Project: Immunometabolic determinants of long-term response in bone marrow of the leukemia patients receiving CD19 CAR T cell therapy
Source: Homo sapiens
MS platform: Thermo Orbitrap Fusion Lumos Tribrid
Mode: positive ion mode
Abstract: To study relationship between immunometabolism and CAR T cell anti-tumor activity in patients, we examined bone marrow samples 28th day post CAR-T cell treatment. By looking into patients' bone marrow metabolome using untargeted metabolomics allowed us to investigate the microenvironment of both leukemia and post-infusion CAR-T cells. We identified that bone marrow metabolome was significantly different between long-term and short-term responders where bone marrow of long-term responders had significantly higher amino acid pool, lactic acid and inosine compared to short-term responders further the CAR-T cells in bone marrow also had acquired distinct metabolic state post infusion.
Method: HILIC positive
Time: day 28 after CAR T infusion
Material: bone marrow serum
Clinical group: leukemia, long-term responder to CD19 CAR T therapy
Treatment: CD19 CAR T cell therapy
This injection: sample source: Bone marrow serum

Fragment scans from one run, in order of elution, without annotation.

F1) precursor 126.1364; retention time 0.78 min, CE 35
41.0384	569
42.0337	302
55.0542	261
57.0697	352
58.0731	516
62.0885	665
69.0332	645
69.0444	999
70.0479	551
111.0867	798

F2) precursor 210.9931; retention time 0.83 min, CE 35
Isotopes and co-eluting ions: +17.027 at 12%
41.0384	336
43.0177	779
55.0540	875
57.0696	294
59.0489	383
67.0539	999
69.0696	509
70.0288	308
81.0695	956
95.0851	824
104.1426	353
109.1007	418
139.0343	284

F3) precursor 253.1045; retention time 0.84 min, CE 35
55.0350	69
63.9962	70
85.9451	236
86.9453	254
89.8901	77
127.9556	441
128.9556	798
145.9660	664
146.9664	999
163.9767	178
164.9769	269
169.9823	91
181.8772	81
187.9767	260
188.9774	639
205.9870	283
206.9879	617
211.9937	227
230.0031	219
238.0802	301
253.1040	816

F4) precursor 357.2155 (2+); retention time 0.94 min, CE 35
73.0465	374
81.0696	160
84.0805	151
91.0570	308
95.0853	87
99.0437	246
102.0910	136
114.5647	100
115.0386	210
123.1164	564
143.0937	568
143.5951	129
145.0491	136
156.1015	96
159.0648	389
202.1069	389
216.1224	793
217.1264	89
250.1539	999
250.6555	443
254.1073	432
270.9754	99
287.0064	293
324.2173	96
339.0755	133
339.1591	97
357.2133	615
416.2279	134

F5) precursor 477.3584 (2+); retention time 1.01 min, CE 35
83.0852	71
87.0438	125
87.0802	120
89.0594	999
101.0595	247
101.0958	173
103.0751	661
115.0752	63
115.1115	217
117.0908	122
131.1064	91
133.0856	266
145.1221	203
147.1014	380
159.1378	538
160.1412	56
161.1170	175
173.1536	201
178.2887	140
189.1485	76
191.1278	168
203.1640	102
205.1433	202
217.1798	125
219.1591	59
249.1697	55
263.1855	71
459.3838	72

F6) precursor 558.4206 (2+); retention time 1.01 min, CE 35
83.0854	48
87.0439	39
87.0803	66
89.0596	401
101.0596	63
101.0960	128
103.0752	243
115.1116	84
117.0909	34
131.1065	99
133.0858	90
145.1222	184
147.1014	80
159.1378	471
161.1171	28
173.1536	68
175.1328	26
189.1484	38
191.1277	49
203.1641	164
205.1433	39
217.1797	73
249.1695	32
261.2061	18
293.1961	17
307.2117	22
541.3944	415
558.4206	999

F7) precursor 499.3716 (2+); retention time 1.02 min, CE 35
83.0852	68
87.0437	145
87.0800	138
89.0593	999
101.0593	222
101.0956	196
103.0749	613
115.0750	52
115.1113	173
117.0906	117
131.1062	160
133.0854	331
145.1218	239
147.1011	353
159.1375	561
161.1167	101
173.1530	151
177.1116	72
178.2910	172
189.1479	67
191.1273	152
203.1635	150
205.1428	143
217.1792	112
219.1584	50
249.1690	73
292.7213	52
764.5340	56

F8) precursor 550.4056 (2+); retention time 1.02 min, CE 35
83.0852	66
87.0438	154
87.0802	145
89.0594	999
101.0595	242
101.0958	180
103.0751	521
115.1114	168
117.0907	95
129.0908	57
131.1064	129
133.0857	355
145.1221	233
147.1014	319
159.1377	549
161.1170	113
173.1535	177
177.1120	56
189.1484	67
191.1277	206
203.1641	173
205.1433	143
217.1798	106
249.1697	61
270.7094	59
541.8931	65
550.4060	73
764.5383	58

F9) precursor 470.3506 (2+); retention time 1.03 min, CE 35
83.0851	77
87.0437	145
87.0801	127
89.0593	999
101.0593	314
101.0957	175
103.0750	507
115.0751	54
115.1114	196
117.0906	90
131.1063	98
133.0854	348
145.1219	167
147.1011	268
159.1375	491
161.1168	102
173.1532	137
177.1118	61
178.2848	128
178.2948	71
191.1273	115
203.1635	136
205.1430	135
217.1792	90
249.1693	61
292.7230	51
389.3414	77
453.3421	84

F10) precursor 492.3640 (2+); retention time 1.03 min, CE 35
83.0851	69
87.0436	141
87.0800	95
89.0593	999
101.0592	170
101.0956	164
103.0749	408
115.0748	118
115.1112	89
117.0905	64
129.0177	307
131.1061	126
133.0853	392
145.1218	245
147.1010	287
159.1373	429
161.1166	72
173.1531	73
177.1115	81
189.1479	66
191.1271	156
203.1635	170
205.1427	126
213.1114	134
217.1789	59
249.1688	66
263.7001	44
315.2159	83

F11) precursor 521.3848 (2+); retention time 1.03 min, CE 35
83.0851	91
87.0437	165
87.0801	111
89.0593	999
101.0593	200
101.0956	161
103.0749	485
115.1113	149
117.0906	74
131.1062	114
133.0854	387
145.1218	210
147.1011	290
159.1375	508
161.1167	100
173.1533	137
177.1116	97
178.2899	107
189.1480	71
191.1272	187
203.1636	165
205.1428	165
217.1793	89
263.7003	62
270.7083	60
485.3982	89
503.4089	189
512.8703	81

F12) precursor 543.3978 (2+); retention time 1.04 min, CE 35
83.0852	65
87.0438	131
87.0802	92
89.0594	999
101.0594	186
101.0958	167
103.0750	383
115.1114	107
117.0907	58
131.1064	118
133.0856	382
145.1220	237
147.1013	259
159.1377	461
161.1169	69
173.1535	102
177.1121	103
178.2874	119
189.1481	75
191.1277	176
203.1640	171
205.1433	129
217.1797	64
249.1694	59
263.7010	52
351.2375	49
534.8860	72
543.3989	88

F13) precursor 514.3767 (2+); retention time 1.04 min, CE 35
83.0853	73
87.0438	147
87.0802	88
89.0594	999
101.0594	174
101.0958	175
103.0751	359
115.1115	96
117.0907	57
129.0908	65
131.1064	125
133.0857	396
145.1221	254
147.1013	248
159.1378	400
161.1170	55
173.1534	57
177.1120	88
189.1485	80
191.1277	176
203.1641	164
205.1433	99
217.1798	57
235.1544	46
249.1696	43
263.7012	39
285.7147	39
505.8651	56

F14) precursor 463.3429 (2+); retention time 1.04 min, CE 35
83.0853	68
87.0438	128
87.0802	94
89.0594	999
99.0802	235
100.0835	67
101.0594	157
101.0958	146
103.0751	352
115.1115	81
117.0907	58
131.1065	124
133.0857	378
145.1221	213
147.1014	233
159.1378	352
161.1172	58
173.1534	65
177.1121	98
189.1484	55
191.1278	157
203.1641	136
205.1434	96
217.1799	39
235.1547	42
249.1697	42
445.3690	52
463.3403	40

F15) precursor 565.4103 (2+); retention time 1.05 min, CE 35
83.0852	68
87.0437	143
87.0801	76
89.0593	999
101.0593	183
101.0956	145
103.0749	352
115.1113	83
117.0905	51
129.0905	42
131.1062	145
133.0855	420
145.1219	217
147.1012	279
159.1375	446
161.1167	59
173.1532	86
177.1119	103
178.2909	100
189.1482	74
191.1273	164
203.1636	172
205.1429	116
217.1793	68
263.6999	50
285.7141	45
556.8963	91
565.4081	70

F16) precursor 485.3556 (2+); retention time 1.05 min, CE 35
83.0852	66
87.0437	146
87.0801	82
89.0593	999
101.0593	126
101.0956	124
103.0750	314
115.1114	76
117.0906	56
129.0905	40
131.1063	98
133.0855	377
145.1219	212
147.1011	190
159.1375	297
173.1531	47
175.1323	35
177.1119	88
178.2886	135
189.1481	62
191.1273	133
203.1636	136
205.1430	69
217.1795	40
235.1536	41
256.6928	35
469.3364	35
634.4393	36

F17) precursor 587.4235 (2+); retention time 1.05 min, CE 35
87.0437	156
89.0593	999
101.0593	197
101.0956	166
103.0749	331
115.1113	103
117.0906	97
129.0905	79
131.1062	191
133.0854	570
145.1218	386
147.1011	325
159.1374	472
161.1167	89
173.1531	97
177.1117	172
178.2855	114
189.1479	127
191.1272	231
203.1635	282
205.1427	133
235.1535	82
249.1690	85
256.6927	104
263.7001	90
299.1388	87
300.1416	110
587.4220	205

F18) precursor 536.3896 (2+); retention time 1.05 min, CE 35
83.0853	48
87.0438	127
87.0802	72
89.0595	999
101.0595	137
101.0958	147
103.0751	346
115.1115	84
117.0908	70
129.0908	58
131.1064	100
133.0857	418
145.1221	256
147.1015	215
159.1378	361
161.1172	58
173.1536	56
177.1121	102
178.2914	65
189.1486	84
191.1278	140
203.1642	127
205.1434	73
217.1799	45
235.1543	56
249.1698	39
527.8784	50
536.3932	50

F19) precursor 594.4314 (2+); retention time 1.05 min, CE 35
87.0437	172
89.0593	999
101.0592	338
101.0958	207
103.0749	474
115.1112	155
131.1064	151
133.0853	636
145.1216	364
147.1010	265
149.6027	150
149.6142	153
149.6256	164
149.6493	123
159.1374	601
177.1115	219
178.2869	158
191.1273	223
205.1427	184
326.5394	125
430.5178	122
498.9915	147
558.4551	222
559.4723	240
576.4698	312
594.4285	274
840.8068	138
1036.5693	126

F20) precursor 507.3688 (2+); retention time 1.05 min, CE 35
83.0852	52
87.0437	148
87.0801	82
89.0594	999
101.0593	140
101.0957	131
103.0749	302
115.1114	70
117.0905	61
129.0905	49
131.1062	88
133.0855	399
145.1219	224
147.1011	195
159.1375	290
161.1167	55
173.1533	40
177.1117	105
178.2887	107
189.1480	69
191.1273	113
203.1637	125
205.1431	72
217.1796	44
235.1537	41
256.6927	55
285.7144	35
507.3657	35

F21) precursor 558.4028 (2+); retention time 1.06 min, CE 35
83.0852	47
87.0437	162
87.0801	100
89.0594	999
101.0593	169
101.0957	126
103.0750	277
115.1114	57
117.0905	87
129.0906	55
131.1062	97
133.0855	477
145.1219	255
147.1011	193
159.1376	267
161.1169	51
173.1535	42
177.1119	99
178.2820	39
178.2918	114
189.1483	67
191.1273	159
203.1635	132
205.1432	81
217.1795	31
235.1531	45
249.1689	51
780.5313	34

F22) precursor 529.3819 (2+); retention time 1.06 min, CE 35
83.0852	38
87.0437	159
87.0801	60
89.0594	999
101.0593	152
101.0957	119
103.0750	238
115.1113	52
117.0906	57
129.0906	51
131.1063	81
133.0855	430
145.1219	218
147.1012	164
159.1375	228
161.1167	43
175.1328	35
177.1118	132
178.2890	72
189.1480	73
191.1274	127
203.1636	104
205.1429	58
219.1589	30
235.1540	33
249.1694	30
256.6927	44
520.8674	48

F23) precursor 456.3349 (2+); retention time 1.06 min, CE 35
83.0852	89
85.0646	87
87.0437	250
89.0594	999
99.2768	58
101.0593	377
101.0958	109
103.0750	301
112.7299	58
115.0749	97
131.1677	58
133.0855	382
145.1221	118
147.1011	250
149.0376	60
159.1376	195
177.1117	83
178.2861	536
191.1277	172
203.1636	89
205.1429	86
206.5296	59
222.1534	57
259.9371	68
270.6666	59
289.4926	74
562.8849	60
710.5682	59

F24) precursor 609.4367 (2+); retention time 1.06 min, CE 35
87.0438	229
89.0593	999
101.0593	113
101.0959	114
103.0749	276
129.0909	112
133.0855	692
145.1219	174
147.1011	369
149.4626	107
149.5975	127
149.6087	193
149.6198	136
149.6321	161
159.1375	444
177.1116	176
178.2904	177
183.9783	111
189.1483	153
191.1273	252
203.1636	251
233.1591	101
242.4755	122
256.7704	103
308.5783	115
408.7924	118
633.7737	130
674.4695	138

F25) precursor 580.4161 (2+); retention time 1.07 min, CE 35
89.0593	249
98.1420	87
107.6035	90
109.8982	100
110.0619	83
133.0856	251
142.0047	112
153.0400	120
161.3266	111
175.0759	115
178.2817	290
178.2912	999
180.8900	116
191.1277	185
244.8395	121
254.4319	148
275.0714	143
281.3048	128
289.9478	161
301.9299	155
531.0595	144
614.9819	141
708.4086	144

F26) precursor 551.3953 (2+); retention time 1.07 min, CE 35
87.0439	223
87.0802	160
88.5557	181
89.0594	999
93.4651	191
96.4209	140
100.1307	150
101.0595	207
102.9571	152
103.0751	156
103.6170	150
133.0853	467
141.1708	124
145.1221	316
147.1013	238
159.1376	240
168.4728	181
178.2830	359
178.2926	807
233.5030	167
354.9500	144
422.7138	145
551.3945	166

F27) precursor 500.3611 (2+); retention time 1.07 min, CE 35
87.0438	242
89.0593	999
99.7312	119
101.0594	248
101.0958	143
103.0752	261
130.1335	120
130.4427	125
133.0854	324
147.1012	226
149.5783	129
149.6019	153
149.6130	261
149.6237	168
149.6371	149
159.1374	266
173.2976	117
200.9711	124
213.8332	116
217.3153	139
233.7727	116
241.1501	131
329.4247	134
335.7672	127
464.7405	130
480.0602	122
986.3403	136
999.2037	138

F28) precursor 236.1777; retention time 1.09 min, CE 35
58.0649	48
59.0682	13
86.0961	999
87.0995	542

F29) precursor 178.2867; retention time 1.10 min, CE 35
47.0428	590
58.0650	747
65.0382	559
91.0540	999
97.1009	604
121.9247	568

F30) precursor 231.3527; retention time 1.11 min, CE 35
58.0649	999
98.0692	303
130.0342	322
188.8695	353
